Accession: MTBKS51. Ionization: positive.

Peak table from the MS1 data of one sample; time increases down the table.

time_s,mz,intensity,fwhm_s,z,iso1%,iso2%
225,369.109,7.1e1,6,-,-,-
226,154.992,3.6e1,5,-,-,-
227,521.193,3.4e1,5,-,-,-
228,141.962,8.3e1,71,-,-,-
228,398.180,1.1e2,2,-,-,-
229,792.220,8.7e1,3,-,-,-
229,1186.288,5.3e1,2,-,-,-
229,799.179,3.0e1,4,-,-,-
229,606.631,3.0e1,2,-,-,-
229,414.078,1.0e2,3,-,-,-
229,378.022,9.9e1,3,-,-,-
229,1059.212,9.8e1,2,-,-,-
229,432.179,9.7e1,4,-,-,-
229,325.111,9.1e1,2,-,-,-
229,369.114,7.5e1,4,1,28,-
229,811.187,7.2e1,3,-,-,-
229,609.128,6.9e1,3,-,-,-
229,207.481,6.8e1,2,-,-,-
229,174.970,5.6e1,4,-,-,-
229,388.250,5.4e1,2,-,-,-
229,802.177,5.1e1,2,-,-,-
229,459.054,4.6e1,2,-,-,-
229,328.028,3.4e1,3,-,-,-
230,666.102,1.1e2,4,-,-,-
230,418.167,9.9e1,3,-,-,-
230,373.115,7.5e1,4,-,-,-
230,145.051,3.0e1,4,-,-,-
230,233.083,5.2e1,5,-,-,-
231,921.094,4.9e1,2,-,-,-
232,452.030,7.8e1,3,-,-,-
232,423.079,6.1e1,4,-,-,-
232,308.113,6.0e1,3,-,-,-
232,403.111,5.8e1,4,-,-,-
232,534.989,4.9e1,3,-,-,-
232,431.112,4.1e1,4,-,-,-
232,479.072,3.0e1,4,-,-,-
232,382.101,4.3e1,4,-,-,-
234,266.122,5.1e1,3,-,-,-
234,377.152,3.1e1,4,-,-,-
234,355.180,8.8e1,3,-,-,-
